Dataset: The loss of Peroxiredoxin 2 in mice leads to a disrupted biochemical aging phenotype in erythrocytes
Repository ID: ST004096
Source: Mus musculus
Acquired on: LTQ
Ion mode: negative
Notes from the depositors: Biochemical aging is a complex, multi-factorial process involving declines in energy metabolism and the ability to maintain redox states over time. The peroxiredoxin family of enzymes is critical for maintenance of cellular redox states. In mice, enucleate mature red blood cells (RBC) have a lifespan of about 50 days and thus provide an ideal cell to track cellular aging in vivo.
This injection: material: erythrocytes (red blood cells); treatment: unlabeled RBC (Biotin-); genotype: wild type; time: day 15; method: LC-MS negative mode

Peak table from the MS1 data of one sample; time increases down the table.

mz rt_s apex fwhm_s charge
474.7 253 1.1e3 4 -
236.3 253 1.1e3 3 -
566.1 253 9.9e2 4 -
458.6 253 9.8e2 6 -
564.8 253 9.4e2 5 -
603.4 253 9.4e2 3 -
524.1 254 2.1e3 9 1
156.2 254 1.6e3 3 -
498.6 254 1.4e3 5 -
378.4 254 1.3e3 5 -
420.0 254 1.1e3 6 -
228.3 254 4.7e3 11 -
392.6 254 1.7e3 4 -
272.4 254 1.6e3 6 -
303.8 254 1.1e3 4 -
538.8 254 1.1e3 3 -
413.8 254 1.1e3 12 -
435.6 254 1.0e3 3 -
502.2 255 4.0e3 5 -
339.2 255 1.7e3 2 -
500.6 255 1.3e3 3 -
548.6 255 9.3e2 4 -
343.9 255 9.1e2 5 -
418.4 255 3.9e3 14 -
301.1 255 1.9e3 5 -
370.3 255 1.5e3 4 -
267.1 256 2.1e3 14 -
439.8 256 1.8e3 13 -
345.6 256 1.6e3 7 -
308.5 256 1.2e3 7 -
442.4 256 1.2e3 4 -
477.6 256 1.0e3 3 -
409.6 256 1.0e3 7 -
402.0 256 1.5e3 5 -
266.4 256 1.2e3 2 -
310.6 256 1.1e3 3 -
253.2 256 8.4e3 3 -
378.6 256 1.5e3 8 -
463.8 256 1.3e3 2 -
367.4 256 1.3e3 7 -
455.8 256 1.1e3 8 -
460.6 256 1.1e3 5 -
197.1 257 4.4e3 2 -
331.5 257 1.3e3 9 -
471.6 257 1.0e3 6 -
523.2 257 9.3e2 3 -
350.4 257 1.4e3 6 -
612.7 257 1.4e3 5 -
502.7 257 1.3e3 7 -
387.7 257 1.1e3 9 -
340.6 257 1.1e3 4 -
508.8 257 9.3e2 6 -
404.5 258 1.5e3 3 -
387.0 258 1.4e3 5 -
414.9 258 1.4e3 3 -
380.0 258 1.3e3 3 -
426.0 258 1.0e3 3 -
406.7 258 1.0e3 5 -
398.9 258 1.7e3 7 -
395.3 258 1.6e3 1 -
365.4 258 1.4e3 4 -
315.4 258 1.4e3 9 -
336.9 258 1.3e3 3 -
335.7 258 1.1e3 8 -
376.6 258 1.0e3 5 -
526.2 258 1.0e3 5 -
512.9 258 1.0e3 4 -
260.1 258 1.0e3 2 -
686.9 258 9.4e2 2 -
374.5 259 1.6e3 5 -
424.6 259 1.2e3 9 -
306.4 259 1.1e3 4 -
436.7 259 1.1e3 5 -
388.8 259 1.1e3 4 -
359.9 259 1.0e3 2 -
428.7 259 1.0e3 3 -
353.4 259 1.0e3 8 -
704.2 259 9.8e2 3 -
576.1 259 9.5e2 2 -
568.6 259 9.3e2 5 -
237.1 259 2.3e3 3 -
325.3 259 1.5e3 7 -
636.1 259 1.3e3 1 -
238.1 259 1.3e3 11 -
352.4 259 1.0e3 5 -
357.7 259 1.0e3 3 -
500.6 259 9.8e2 5 -
359.0 259 9.6e2 3 -
340.3 259 9.5e2 2 -
467.4 259 9.2e2 6 -
344.8 260 1.4e3 3 -
466.1 260 1.3e3 4 -
348.6 260 1.2e3 11 -
412.6 260 1.1e3 5 -
477.4 260 1.1e3 5 -
416.1 260 4.6e3 2 -
417.7 260 2.4e3 4 -
456.7 260 1.0e3 8 -
528.7 260 1.0e3 2 -
434.1 260 9.9e2 4 -
307.3 260 9.9e2 6 -
328.6 261 2.9e3 6 -
417.2 261 2.6e3 3 -
326.6 261 1.9e3 6 -
443.8 261 1.1e3 2 -
367.8 261 1.1e3 5 -
498.4 261 1.0e3 5 -
427.6 261 1.0e3 2 -
261.2 261 2.8e3 3 -
156.3 261 2.0e3 6 -
396.3 261 1.6e3 4 -
286.3 261 1.5e3 8 -
280.3 261 1.5e3 6 -
501.7 261 1.4e3 5 -
363.5 261 1.3e3 4 -
530.5 261 1.1e3 4 -
407.3 261 1.0e3 2 -
247.0 262 1.6e3 8 -
586.3 262 1.3e3 2 -
358.0 262 1.2e3 2 -
379.0 262 1.1e3 5 -
352.9 262 1.0e3 2 -
495.2 262 9.1e2 2 -
475.3 262 5.1e3 2 -
476.2 262 2.6e3 3 -
250.2 262 2.4e3 2 -
345.2 262 1.6e3 3 -
489.1 262 1.1e3 3 -
329.1 262 3.2e3 3 -
617.5 262 3.0e3 3 -
248.1 262 1.9e3 2 -
259.0 262 1.6e3 6 -
303.5 262 1.4e3 3 -
373.8 262 1.2e3 2 -
377.2 262 1.0e3 4 -
624.2 262 9.3e2 5 -
534.2 263 9.3e3 2 1
639.2 263 2.7e3 2 1
601.9 263 1.3e3 3 1
555.8 263 1.2e3 2 1
745.2 263 1.2e3 2 -
274.2 263 9.3e2 4 -
618.1 263 2.5e3 1 1
296.2 263 1.6e3 7 -
807.9 263 1.1e3 3 -
324.3 263 9.8e2 5 -
641.1 264 2.0e3 2 -
642.2 264 1.7e3 5 1
577.9 264 9.2e2 5 -
396.5 264 2.0e3 6 -
303.2 264 1.6e3 7 -
327.4 264 1.5e3 6 -
350.5 264 1.4e3 5 -
529.0 264 1.2e3 2 -
626.2 264 1.0e3 4 -
474.7 264 9.6e2 7 -
374.7 265 3.2e3 2 -
353.2 265 1.6e3 5 -
328.2 265 1.5e3 5 -
502.0 265 1.4e3 4 -
441.4 265 1.2e3 5 -
490.6 265 1.0e3 3 -
387.4 265 1.4e3 3 -
378.5 265 1.4e3 3 -
491.2 265 1.4e3 5 1
252.1 265 1.3e3 16 -
462.3 265 1.3e3 4 -
402.8 265 1.3e3 3 -
451.7 265 1.1e3 3 -
448.7 265 9.6e2 7 -
484.6 266 1.9e3 4 1
370.6 266 1.6e3 5 -
674.3 266 1.2e3 4 -
510.5 266 1.1e3 3 -
531.9 266 1.0e3 5 -
367.1 266 1.0e3 7 -
445.0 266 1.0e3 5 -
452.8 266 1.0e3 2 -
646.7 266 9.5e2 3 -
206.2 266 5.2e3 3 -
417.6 266 2.3e3 3 -
314.5 266 2.0e3 6 -
524.7 266 1.5e3 3 -
498.6 266 1.5e3 7 -
673.3 266 1.4e3 3 -
234.2 266 1.4e3 9 -
539.8 266 1.2e3 2 -
468.8 266 1.1e3 5 -
466.2 266 1.0e3 3 -
446.4 266 9.9e2 6 -
207.1 267 2.8e3 4 -
455.2 267 1.9e3 3 -
268.4 267 1.7e3 18 -
367.8 267 1.3e3 5 -
659.0 267 1.1e3 2 -
386.8 267 1.1e3 3 -
224.1 267 1.0e3 10 -
481.7 267 9.6e2 4 -
467.8 267 9.2e2 9 -
347.3 267 4.0e3 4 -
431.9 267 3.4e3 2 1
515.9 267 1.5e3 4 -
310.5 267 1.1e3 13 -
335.6 267 9.2e2 4 -
361.9 267 7.7e3 2 1
286.1 267 3.0e3 3 -
257.3 267 2.7e3 3 -
232.2 267 2.5e3 2 -
537.6 267 1.9e3 3 -
621.3 267 1.4e3 4 -
280.6 267 1.2e3 2 -
340.6 267 1.2e3 6 -
419.5 267 1.1e3 5 -
453.8 267 1.0e3 1 -
466.9 267 1.0e3 2 -
361.2 268 2.4e3 4 -
262.2 268 1.6e3 5 -
324.9 268 1.3e3 5 -
345.4 268 1.3e3 5 -
376.3 268 1.2e3 2 -
514.7 268 9.9e2 2 -
239.1 268 4.8e3 2 -
285.3 268 2.8e3 21 -
272.7 268 2.3e3 7 -
240.2 268 1.7e3 2 -
325.9 268 1.2e3 4 -
472.3 269 1.2e3 2 -
259.8 269 1.2e3 4 -
336.0 269 1.2e3 3 -
522.4 269 1.1e3 2 -
447.1 269 9.8e2 4 -
497.9 269 9.3e2 5 -
396.1 269 2.0e3 4 -
398.4 269 1.9e3 3 -
435.6 269 1.7e3 3 -
397.0 269 1.3e3 2 -
436.7 269 9.8e2 2 -
454.4 269 9.3e2 4 -
308.9 270 1.7e3 11 -
424.8 270 1.6e3 2 -
736.4 270 1.1e3 5 -
453.4 270 9.6e2 5 -
364.2 270 2.1e3 2 -
524.3 270 2.0e3 9 -
287.0 270 1.8e3 5 -
434.7 270 1.6e3 2 -
250.1 270 1.6e3 3 -
387.5 270 1.6e3 3 -
441.5 270 1.4e3 7 -
424.5 270 1.3e3 3 -
415.6 270 1.2e3 11 -
376.7 270 1.1e3 4 -
438.9 270 1.0e3 2 -
418.1 271 3.5e3 2 -
249.1 271 2.0e3 13 -
417.0 271 1.6e3 4 -
527.8 271 1.5e3 4 -
442.6 271 1.4e3 13 -
390.2 271 1.2e3 5 -
427.2 271 1.2e3 2 -
520.6 271 1.1e3 2 -
413.8 271 1.0e3 3 -
495.8 271 9.5e2 5 -
406.8 271 9.4e2 5 -
305.2 271 9.1e2 7 -
478.0 271 2.1e3 3 1
344.9 271 1.7e3 8 -
423.3 271 1.4e3 5 -
436.3 271 1.3e3 5 1
404.3 271 1.1e3 7 -
401.8 271 1.1e3 5 -
288.9 271 1.1e3 4 -
400.2 271 1.1e3 7 -
554.8 271 1.0e3 2 -
391.2 271 9.2e2 10 -
398.8 272 1.4e3 5 -
258.5 272 1.2e3 9 -
493.6 272 1.1e3 5 -
389.8 272 9.5e2 5 -
293.2 272 2.4e3 3 -
343.3 272 2.2e3 5 -
252.6 272 2.2e3 4 -
525.1 272 1.6e3 3 -
430.3 272 1.3e3 8 -
302.4 272 1.3e3 5 -
449.4 272 1.3e3 11 -
500.1 272 1.3e3 3 -
414.6 272 1.1e3 5 -
464.6 272 1.1e3 5 -
428.6 272 9.9e2 4 -
384.7 272 9.4e2 4 -
457.2 272 6.0e3 2 1
286.6 272 2.6e3 6 -
456.6 272 2.1e3 3 -
370.4 272 1.9e3 7 -
502.0 272 1.8e3 5 1
303.5 272 1.6e3 5 -
546.4 272 1.5e3 7 -
623.9 272 1.3e3 2 -
338.9 272 1.3e3 8 -
350.8 272 1.2e3 4 -
266.3 272 1.2e3 5 -
461.5 272 1.2e3 3 -
450.9 272 1.1e3 3 -
448.5 272 1.1e3 2 -
553.7 272 1.0e3 2 -
304.5 272 9.7e2 5 -
547.3 272 9.6e2 4 -
504.7 272 9.3e2 4 -
268.1 273 2.3e3 2 -
395.9 273 1.8e3 4 -
506.0 273 1.0e3 7 -
578.0 273 2.7e3 5 -
282.3 273 2.5e3 17 -
417.4 273 2.3e3 8 -
378.4 273 1.9e3 6 -
528.2 273 1.3e3 10 -
512.5 273 1.2e3 6 -
445.4 273 1.0e3 3 -
597.4 273 1.0e3 2 -
341.3 274 1.5e3 9 -
641.1 274 1.5e3 2 -
408.3 274 1.4e3 4 -
413.4 274 1.3e3 6 -
585.3 274 1.1e3 3 -
349.2 274 9.8e2 2 -
518.3 274 9.7e2 9 -
174.3 274 1.0e4 2 -
407.4 274 5.1e3 2 1
440.1 274 3.7e3 5 -
272.9 274 2.6e3 5 -
545.9 274 2.1e3 2 -
468.8 274 2.0e3 2 -
301.2 274 1.7e3 10 -
433.4 274 1.5e3 4 -
454.6 274 1.4e3 7 -
523.1 274 1.1e3 1 -
421.7 274 1.1e3 4 -
493.1 274 1.1e3 3 -
688.4 274 9.7e2 3 -
202.3 275 2.6e3 5 -
267.1 275 1.9e3 8 -
514.5 275 1.5e3 4 1
442.0 275 1.5e3 3 -
482.8 275 9.8e2 5 -
440.5 275 4.1e3 11 -
271.2 275 3.6e3 5 -
541.6 275 1.3e3 3 -
460.8 275 1.0e3 5 -
375.7 275 9.3e2 5 -
234.2 276 1.8e3 2 -
344.0 276 1.4e3 8 -
352.6 276 1.3e3 11 -
309.3 276 1.3e3 18 -
579.1 276 1.2e3 5 -
419.4 276 1.1e3 7 -
674.3 276 1.0e3 3 1
578.3 276 1.0e3 2 -
586.0 276 1.0e3 9 -
527.0 276 1.0e3 4 -
443.6 276 9.2e2 5 -
501.7 276 1.7e3 3 -
251.9 276 1.4e3 15 -
466.1 276 1.2e3 5 -
412.8 276 9.3e2 4 -
550.8 276 9.3e2 5 -
312.3 277 3.5e3 4 -
673.0 277 2.9e3 2 -
455.9 277 1.8e3 2 -
632.1 277 1.6e3 3 -
335.7 277 1.6e3 4 -
280.3 277 1.5e3 3 -
564.4 277 1.4e3 3 1
378.6 277 1.4e3 3 -
345.7 277 1.4e3 4 -
444.9 277 1.4e3 3 -
465.6 277 1.2e3 7 -
386.4 277 1.0e3 4 -
612.7 277 1.0e3 4 -
355.5 277 9.8e2 4 -
262.2 277 3.0e3 3 -
313.0 277 2.6e3 3 -
473.9 277 1.6e3 6 -
399.3 277 1.2e3 9 -
597.4 277 1.2e3 7 -
416.0 277 1.1e3 2 -
307.2 277 1.0e3 7 -
478.6 277 9.6e2 6 -
242.2 277 1.9e3 3 -
453.2 277 1.5e3 4 -
424.6 277 1.2e3 8 -
224.2 277 1.1e3 17 -
671.3 277 1.0e3 4 -
516.4 277 9.9e2 4 -
542.6 277 9.8e2 4 -
534.5 277 9.3e2 1 1
326.7 278 2.3e3 6 -
434.5 278 1.4e3 6 -
476.7 278 1.0e3 4 -
238.2 278 9.4e2 10 -
